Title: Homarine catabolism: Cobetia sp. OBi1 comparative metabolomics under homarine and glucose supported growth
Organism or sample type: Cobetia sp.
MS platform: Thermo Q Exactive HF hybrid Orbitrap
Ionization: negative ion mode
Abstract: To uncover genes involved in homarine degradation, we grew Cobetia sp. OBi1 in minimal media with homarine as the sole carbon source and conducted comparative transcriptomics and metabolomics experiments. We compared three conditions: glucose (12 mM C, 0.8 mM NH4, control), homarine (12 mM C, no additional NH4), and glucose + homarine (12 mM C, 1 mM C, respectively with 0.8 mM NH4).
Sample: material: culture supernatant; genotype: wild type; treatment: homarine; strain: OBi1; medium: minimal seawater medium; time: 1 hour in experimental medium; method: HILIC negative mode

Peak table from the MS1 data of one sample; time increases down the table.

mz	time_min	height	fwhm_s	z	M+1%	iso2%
140.985	7.39	3.6e5	24	-	-	-
184.085	7.39	7.2e4	17	-	-	-
173.083	7.39	4.7e4	11	-	-	-
61.998	7.43	9.8e4	9	-	-	-
122.085	7.43	5.1e4	14	-	-	-
68.024	7.45	4.8e4	13	-	-	-
131.084	7.48	2.3e5	17	-	-	-
225.114	7.48	1.8e5	12	-	-	-
451.946	7.48	8.3e4	19	-	-	-
183.983	7.48	6.4e4	33	-	-	-
212.938	7.48	5.3e4	16	-	-	-
336.899	7.48	5.2e4	21	-	-	-
194.940	7.49	1.4e5	14	-	-	-
221.155	7.49	5.3e4	35	-	-	-
292.892	7.51	7.0e4	15	-	-	-
112.014	7.51	5.2e4	40	-	-	-
118.040	7.52	1.9e5	14	-	-	-
198.079	7.52	6.3e4	12	-	-	-
149.046	7.52	5.6e4	5	-	-	-
161.083	7.52	5.3e4	18	-	-	-
391.909	7.55	6.2e4	11	-	-	-
232.925	7.57	2.3e5	16	-	-	-
156.943	7.57	7.4e4	10	-	-	-
140.965	7.57	5.9e4	22	-	-	-
240.516	7.57	5.1e4	20	-	-	-
310.903	7.60	1.2e5	16	-	-	-
208.935	7.60	7.6e4	16	-	-	-
189.002	7.60	7.4e4	19	-	-	-
313.932	7.61	2.8e5	19	-	-	-
218.963	7.61	7.7e4	22	-	-	-
236.953	7.61	6.4e4	15	-	-	-
237.951	7.61	4.9e4	18	-	-	-
202.991	7.63	1.3e5	15	-	-	-
114.935	7.63	8.7e4	11	-	-	-
145.051	7.67	3.8e5	5	-	-	-
65.013	7.67	3.5e5	4	-	-	-
68.013	7.67	2.8e5	8	-	-	-
92.024	7.67	2.8e5	5	-	-	-
110.035	7.67	2.2e5	14	-	-	-
148.051	7.67	2.0e5	5	-	-	-
65.997	7.67	1.9e5	7	-	-	-
131.036	7.67	1.7e5	4	-	-	-
122.035	7.67	1.4e5	4	-	-	-
99.019	7.67	1.2e5	24	-	-	-
108.019	7.67	9.6e4	5	-	-	-
69.008	7.67	9.3e4	11	-	-	-
125.035	7.67	8.7e4	8	-	-	-
121.040	7.67	6.5e4	11	-	-	-
134.072	7.67	6.0e4	31	-	-	-
164.046	7.67	5.2e4	25	-	-	-
150.030	7.67	4.9e4	6	-	-	-
258.081	7.69	8.6e4	40	-	-	-
183.991	7.69	6.6e4	8	-	-	-
112.985	7.69	6.0e4	58	-	-	-
84.990	7.71	6.1e4	36	-	-	-
136.991	7.72	1.6e5	60	-	-	-
129.055	7.72	6.2e4	33	-	-	-
203.009	7.72	4.7e4	17	-	-	-
299.093	7.75	2.5e5	13	-	-	-
82.029	7.75	1.9e5	5	-	-	-
72.992	7.75	1.1e5	83	-	-	-
102.988	7.75	1.1e5	25	-	-	-
111.019	7.75	8.7e4	30	-	-	-
164.035	7.77	1.4e5	40	-	-	-
275.048	7.77	6.5e4	21	-	-	-
735.267	7.77	4.8e4	7	-	-	-
61.998	7.79	8.7e4	19	-	-	-
305.067	7.79	8.2e4	18	-	-	-
153.010	7.79	5.6e4	7	-	-	-
277.072	7.80	2.4e5	20	1	15	17
489.035	7.80	2.2e5	15	1	25	-
144.066	7.80	1.3e5	11	-	-	-
256.087	7.80	1.1e5	31	-	-	-
322.070	7.80	1.1e5	18	-	-	-
240.091	7.80	9.1e4	16	-	-	-
448.181	7.80	8.5e4	16	-	-	-
167.002	7.80	5.4e4	56	-	-	-
293.050	7.80	5.2e4	14	-	-	-
305.080	7.80	4.7e4	10	-	-	-
198.501	7.82	9.8e4	18	-	-	-
130.983	7.82	5.5e4	22	-	-	-
260.078	7.82	5.0e4	16	-	-	-
303.064	7.82	4.7e4	11	-	-	-
191.009	7.83	2.3e5	23	2	28	-
114.935	7.83	8.8e4	14	-	-	-
338.198	7.83	4.9e4	25	-	-	-
194.502	7.85	2.4e5	10	2	21	-
297.078	7.85	8.4e4	11	-	-	-
130.050	7.85	6.4e4	18	-	-	-
194.994	7.86	2.8e5	12	2	13	-
190.991	7.86	1.1e5	5	-	-	-
160.018	7.86	8.6e4	12	-	-	-
119.034	7.86	8.1e4	11	-	-	-
198.997	7.86	7.2e4	20	-	-	-
93.008	7.86	6.8e4	25	-	-	-
184.999	7.86	6.8e4	12	-	-	-
165.030	7.86	6.5e4	6	-	-	-
100.003	7.86	5.7e4	53	-	-	-
387.984	7.86	5.5e4	9	-	-	-
369.012	7.86	5.4e4	10	-	-	-
